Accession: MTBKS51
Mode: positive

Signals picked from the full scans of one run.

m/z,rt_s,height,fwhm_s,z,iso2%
443.329,841,3.7e1,13,-,-
528.408,842,7.4e1,23,-,-
498.389,842,4.9e1,5,-,-
426.398,842,3.6e1,6,-,-
482.398,843,7.6e1,17,-,-
468.388,843,5.6e1,8,-,-
335.271,843,4.5e1,20,-,-
616.469,844,3.5e1,4,-,-
450.403,844,4.7e1,7,-,-
487.366,844,4.4e1,8,-,-
448.383,844,4.0e1,4,-,-
145.952,844,3.5e1,4,-,-
658.502,845,1.2e2,44,1,-
540.438,845,4.6e1,9,-,-
396.331,845,4.4e1,9,-,-
379.296,845,3.3e1,8,-,-
484.382,846,7.4e1,4,-,-
496.416,846,5.0e1,4,-,-
436.383,846,4.9e1,7,-,-
445.321,846,3.6e1,4,-,-
451.392,846,3.4e1,6,-,-
659.501,847,5.1e1,8,-,-
614.477,847,1.4e2,31,1,-
438.385,847,9.2e1,8,-,-
190.976,847,3.8e1,5,-,-
141.981,848,7.6e1,8,-,-
421.342,848,3.4e1,5,-,-
528.408,848,7.2e1,6,-,-
424.369,848,6.3e1,5,-,-
439.390,849,3.9e1,9,-,-
482.395,849,8.6e1,4,-,-
410.349,849,6.0e1,9,-,-
487.376,849,3.8e1,5,-,-
628.500,849,3.8e1,6,-,-
527.424,850,5.2e1,6,-,-
703.532,850,5.2e1,17,-,-
450.400,850,5.1e1,10,-,-
660.493,850,3.4e1,9,-,-
570.451,851,1.5e2,59,-,-
452.398,851,8.2e1,3,-,-
186.975,851,6.2e1,11,-,-
527.436,851,5.1e1,4,-,-
529.435,851,4.9e1,5,-,-
790.582,851,6.1e1,7,-,-
512.414,851,4.1e1,3,-,-
454.383,852,6.3e1,2,-,-
466.420,852,5.1e1,4,-,-
439.396,852,4.5e1,6,-,-
145.952,852,3.6e1,4,-,-
408.356,853,6.1e1,23,-,-
464.416,853,5.5e1,5,-,-
443.331,853,5.0e1,7,1,-
542.429,853,4.2e1,6,-,-
145.956,853,3.8e1,23,-,-
526.424,853,1.3e2,24,-,-
465.389,853,5.5e1,6,-,-
678.248,853,3.4e1,3,-,-
477.406,854,3.3e1,4,-,-
421.344,854,5.6e1,3,-,-
475.395,854,4.5e1,6,-,-
426.405,854,4.2e1,10,-,-
584.463,854,4.0e1,3,-,-
190.980,854,3.8e1,7,-,-
490.433,854,3.6e1,4,-,-
528.415,855,6.9e1,7,-,-
335.273,855,4.8e1,10,-,-
445.319,855,3.6e1,6,-,-
396.334,855,3.6e1,4,-,-
143.958,856,7.5e1,5,-,-
483.396,856,4.6e1,4,-,-
180.953,856,3.7e1,17,-,-
464.411,856,5.3e1,4,-,-
453.404,856,4.9e1,9,-,-
410.353,857,6.5e1,8,-,-
662.221,857,3.4e1,16,-,-
496.418,857,6.3e1,5,-,-
659.502,857,5.3e1,10,-,-
662.232,857,3.6e1,6,-,-
482.404,858,1.0e2,17,-,-
498.403,858,5.7e1,4,-,-
422.369,858,4.7e1,6,-,-
436.384,858,4.1e1,11,-,-
377.320,858,4.0e1,13,-,-
427.390,858,3.3e1,6,-,-
510.431,859,3.8e1,4,-,-
399.311,859,3.8e1,6,-,-
512.410,859,4.7e1,7,-,-
149.952,860,1.4e2,315,-,-
450.398,860,5.3e1,5,-,-
190.979,860,3.7e1,35,-,-
496.407,860,6.3e1,4,-,-
443.328,860,5.7e1,18,-,-
141.923,860,4.8e1,16,-,-
527.428,861,6.0e1,11,-,-
182.957,861,1.0e2,97,-,-
438.384,861,1.0e2,8,-,-
424.364,861,7.1e1,13,-,-
141.983,861,6.4e1,14,-,-
485.381,861,4.8e1,3,-,-
426.395,861,4.5e1,11,-,-
529.426,862,5.0e1,4,-,-
478.431,862,5.0e1,13,-,-
421.340,862,5.0e1,4,-,-
451.395,863,3.6e1,4,-,-
243.882,864,5.7e1,38,-,-
529.436,864,5.2e1,4,-,-
487.366,864,5.0e1,5,-,-
490.424,864,4.5e1,11,-,-
366.313,864,4.1e1,10,-,-
142.992,864,3.4e1,9,-,-
527.421,864,4.9e1,3,-,-
284.910,864,4.2e1,12,-,-
512.407,865,5.2e1,5,-,-
659.509,865,4.1e1,3,-,-
540.438,865,4.1e1,14,-,-
165.986,865,3.7e1,39,-,-
394.340,865,3.6e1,11,-,-
379.300,865,3.6e1,10,-,-
496.402,866,4.9e1,4,-,-
542.423,866,4.4e1,6,-,-
423.342,866,3.9e1,3,-,-
145.955,866,3.6e1,9,-,-
399.303,866,3.4e1,5,-,-
572.439,866,5.9e1,11,-,-
571.456,866,5.6e1,23,-,-
450.396,866,5.2e1,8,-,-
149.022,866,3.7e1,37,-,-
520.462,866,3.3e1,4,-,-
615.486,867,4.4e1,4,-,-
523.478,867,3.6e1,7,-,-
410.344,868,6.1e1,4,-,-
527.426,868,4.4e1,9,-,-
556.445,868,4.2e1,4,-,-
436.384,869,3.4e1,4,-,-
422.368,869,4.2e1,14,-,-
488.409,869,3.5e1,5,-,-
518.460,869,3.4e1,11,-,-
453.400,870,4.3e1,3,-,-
467.435,870,3.9e1,3,-,-
377.321,870,3.6e1,6,-,-
526.426,870,1.2e2,32,-,-
174.959,870,4.8e1,11,-,-
483.403,870,4.4e1,8,-,-
556.438,870,4.3e1,3,-,-
520.470,870,3.7e1,3,-,-
513.418,870,3.6e1,5,-,-
391.284,870,3.6e1,12,-,-
465.401,871,5.8e1,13,-,-
542.429,871,4.8e1,6,-,-
598.484,871,3.5e1,4,-,-
464.418,871,6.9e1,16,-,-
410.348,871,6.7e1,13,-,-
659.511,871,4.9e1,9,-,-
584.472,871,4.7e1,14,1,-
552.526,871,4.3e1,5,-,-
426.402,871,4.1e1,4,-,-
419.336,872,4.8e1,14,-,-
435.357,872,3.4e1,6,-,-
408.359,872,5.7e1,23,-,-
367.187,872,4.8e1,6,-,-
702.527,873,7.6e1,6,1,-
487.362,873,5.4e1,6,-,-
421.344,873,5.1e1,17,-,-
532.479,873,3.5e1,5,-,-
489.413,873,3.4e1,6,-,-
504.437,873,4.5e1,5,-,-
461.383,873,3.6e1,6,-,-
590.537,873,3.5e1,4,-,-
614.478,874,1.1e2,19,-,-
141.984,874,6.4e1,10,-,-
498.400,874,5.6e1,5,-,-
556.445,874,5.3e1,5,-,-
516.449,874,4.4e1,10,-,-
616.461,874,4.2e1,3,-,-
447.360,874,3.5e1,9,-,-
520.478,874,3.4e1,3,-,-
615.490,875,6.1e1,5,-,-
502.420,875,3.8e1,3,-,-
790.576,875,3.7e1,7,-,-
558.475,875,3.6e1,3,-,-
438.385,875,1.0e2,11,-,-
702.535,875,6.6e1,4,-,-
530.459,875,4.2e1,3,-,-
440.418,876,4.5e1,6,-,-
445.326,876,4.5e1,11,-,-
527.431,876,4.4e1,4,-,-
462.395,876,4.0e1,3,-,-
518.454,876,3.8e1,4,-,-
606.578,876,3.4e1,5,-,-
529.442,876,6.9e1,4,-,-
542.434,877,5.4e1,3,-,-
494.455,877,4.0e1,4,-,-
427.371,878,5.6e1,7,-,-
419.336,878,5.0e1,4,-,-
493.443,878,4.8e1,8,-,-
672.511,878,3.8e1,5,-,-
578.542,878,3.8e1,4,-,-
512.411,878,6.3e1,10,-,-
584.465,878,5.8e1,7,-,-
487.366,878,5.2e1,8,-,-
468.448,878,4.5e1,7,-,-
606.585,878,3.5e1,4,-,-
465.399,879,5.8e1,9,-,-
494.464,879,5.6e1,12,-,-
491.428,879,4.2e1,12,-,-
478.430,880,8.4e1,14,-,-
454.370,880,5.8e1,3,-,-
335.267,880,4.6e1,5,-,-
532.472,880,5.4e1,4,-,-
606.596,880,4.0e1,7,-,-
176.953,880,3.4e1,5,-,-
504.445,881,6.1e1,11,-,-
436.380,881,4.6e1,19,-,-
174.956,881,4.4e1,23,-,-
439.387,881,4.2e1,7,-,-
441.403,881,4.2e1,4,-,-
510.484,881,3.9e1,7,-,-
461.368,881,3.7e1,6,-,-
447.349,881,3.3e1,7,-,-
410.343,881,7.8e1,6,-,-
557.457,881,3.3e1,8,-,-
182.960,882,9.2e1,9,-,-
498.395,882,6.2e1,6,-,-
485.376,882,5.5e1,10,-,-
592.558,882,4.9e1,4,-,-
456.448,882,4.2e1,9,1,-
549.494,882,3.5e1,8,-,-
522.477,882,4.2e1,6,-,-
510.409,882,3.6e1,4,-,-
501.399,882,3.6e1,5,-,-
423.340,883,5.4e1,5,-,-
542.426,883,5.4e1,4,-,-
538.528,883,4.5e1,6,-,-
459.343,883,3.5e1,8,-,-
637.297,883,8.6e1,10,-,-
507.455,883,5.4e1,16,-,-
495.446,883,4.1e1,2,-,-
519.457,883,4.1e1,8,-,-
149.021,883,3.3e1,6,-,-
153.950,884,6.2e1,37,-,-
576.533,884,4.6e1,8,-,-
489.411,884,4.5e1,6,-,-
628.501,884,4.3e1,5,-,-
139.922,884,4.3e1,4,-,-
401.286,884,4.2e1,6,-,-
541.442,884,4.1e1,9,-,-
180.953,884,3.8e1,24,-,-
141.922,884,3.7e1,8,-,-
143.959,884,8.6e1,49,-,-
578.556,884,4.8e1,11,-,-
575.404,884,3.6e1,4,-,-
469.453,884,3.3e1,6,-,-
256.260,885,1.5e2,17,-,-
440.377,885,1.2e2,4,-,-
408.354,885,6.0e1,13,-,-
284.907,885,5.5e1,18,-,-
505.447,885,4.9e1,8,-,-
557.446,885,4.0e1,4,-,-
534.483,885,5.2e1,10,-,-
452.409,886,9.8e1,6,-,-
492.450,886,8.9e1,5,-,-
571.466,886,5.2e1,7,-,-
461.377,886,5.1e1,11,-,-
606.583,886,3.8e1,4,-,-
474.394,886,3.5e1,16,-,-
466.427,886,1.0e2,17,-,-
550.513,886,5.2e1,7,-,-
519.461,886,4.7e1,5,-,-
409.351,886,4.4e1,4,-,-
659.518,886,3.7e1,6,-,-
357.251,886,3.4e1,4,-,-
556.429,887,5.5e1,4,-,-
366.315,887,5.2e1,29,-,-
522.486,887,5.1e1,9,-,-
419.340,887,5.0e1,7,-,-
552.539,887,4.9e1,4,-,-
485.382,887,4.8e1,5,-,-
543.446,887,4.6e1,3,-,-
474.386,887,4.4e1,12,-,-
515.425,887,4.1e1,6,-,-
486.396,887,3.3e1,7,-,-
528.416,887,9.6e1,6,-,-
410.349,887,7.4e1,7,-,-
540.444,887,6.3e1,6,-,-
534.477,887,5.1e1,8,-,-
549.501,887,3.8e1,4,-,-
514.424,887,3.7e1,4,-,-
547.483,887,3.6e1,3,-,-
249.875,887,3.5e1,14,-,-
492.443,888,7.9e1,24,-,-
410.342,888,6.6e1,6,-,-
453.405,888,4.9e1,7,-,-
505.441,888,4.8e1,3,-,-
554.546,888,4.3e1,4,-,-
424.364,888,6.5e1,9,-,-
493.441,888,6.2e1,8,-,-
536.490,888,5.6e1,4,-,-
145.958,888,3.9e1,5,-,-
535.481,888,3.6e1,7,-,-
465.407,889,7.6e1,6,-,-
445.323,889,6.1e1,6,-,-
335.266,889,5.5e1,3,-,-
616.477,889,5.2e1,10,-,-
449.377,889,5.0e1,7,-,-
509.457,889,4.7e1,5,-,-
469.442,889,4.4e1,6,-,-
473.369,889,4.4e1,3,-,-
499.396,889,4.1e1,4,-,-
594.585,889,4.0e1,11,-,-
545.463,889,4.0e1,3,-,-
524.496,889,6.4e1,4,-,-
562.515,889,5.1e1,4,-,-
488.405,889,4.6e1,8,-,-
380.323,889,3.6e1,5,-,-
429.313,889,3.5e1,4,-,-
463.394,890,6.1e1,20,-,-
518.463,890,6.1e1,7,-,-
450.399,890,5.2e1,10,-,-
497.469,890,4.8e1,5,-,-
468.442,890,8.6e1,11,-,-
454.433,890,8.4e1,3,1,-
510.493,890,4.8e1,6,-,-
431.330,890,3.5e1,8,-,-
448.377,890,3.5e1,6,-,-
509.468,891,5.9e1,3,-,-
550.524,891,5.8e1,6,-,-
428.402,891,4.8e1,5,-,-
500.397,891,3.8e1,6,-,-
530.459,891,7.5e1,8,-,-
523.485,891,4.6e1,3,-,-
552.533,892,5.8e1,5,-,-
527.426,892,5.5e1,10,-,-
573.475,892,4.6e1,4,-,-
549.497,892,4.3e1,2,-,-
284.282,892,3.9e1,5,-,-
438.382,892,8.9e1,12,-,-
702.521,892,7.0e1,10,1,-
585.475,892,3.9e1,8,-,-
504.440,893,7.4e1,7,-,-
495.455,893,5.3e1,6,-,-
554.558,893,4.2e1,6,-,-
559.480,893,4.2e1,6,-,-
477.410,893,6.4e1,23,-,-
454.358,893,5.8e1,10,-,-
615.494,893,5.3e1,4,-,-
380.319,893,4.7e1,7,-,-
498.489,893,4.7e1,7,-,-
499.386,893,4.4e1,16,-,-
555.442,893,4.2e1,4,-,-
494.463,894,1.0e2,7,-,-
514.431,894,4.8e1,6,-,-
606.569,894,4.4e1,4,-,-
648.627,894,4.0e1,9,-,-
565.532,894,3.9e1,3,-,-
478.428,894,9.8e1,16,-,-
536.496,894,7.6e1,5,-,-
547.483,894,5.5e1,5,-,-
439.393,894,4.4e1,5,-,-
483.456,894,4.2e1,5,-,-
165.989,894,3.8e1,7,-,-
468.428,895,1.3e2,7,-,-
529.439,895,1.1e2,11,-,-
465.401,895,7.2e1,8,-,-
545.463,895,5.3e1,3,-,-
484.483,895,4.5e1,4,-,-
429.308,895,3.3e1,3,-,-
532.469,895,7.4e1,7,-,-
507.450,895,5.9e1,11,-,-
456.438,895,5.1e1,5,-,-
511.382,895,3.7e1,12,-,-
572.443,896,9.7e1,3,-,-
576.527,896,6.8e1,8,-,-
366.313,896,5.6e1,6,-,-
533.469,896,5.6e1,14,-,-
449.366,896,4.8e1,6,-,-
437.370,896,4.5e1,7,-,-
703.533,896,4.1e1,4,-,-
575.520,896,3.6e1,7,-,-
417.308,896,3.3e1,6,-,-
190.982,896,3.3e1,4,-,-
614.479,897,9.9e1,10,-,-
571.462,897,6.9e1,4,-,-
546.480,897,6.5e1,7,-,-
245.877,897,5.2e1,10,-,-
433.343,897,5.0e1,18,-,-
265.246,897,4.6e1,10,-,-
349.269,897,4.6e1,4,-,-
488.414,897,4.5e1,5,-,-
411.354,897,4.4e1,9,-,-
357.250,897,4.1e1,7,-,-
554.453,897,3.8e1,4,-,-
634.608,897,3.8e1,4,-,-
455.432,897,3.8e1,7,-,-
603.538,897,3.5e1,4,-,-
591.537,897,3.5e1,4,-,-
644.485,897,3.5e1,5,-,-
467.425,898,6.7e1,13,-,-
284.907,898,5.9e1,7,-,-
174.961,898,5.4e1,4,-,-
596.591,898,3.8e1,5,-,-
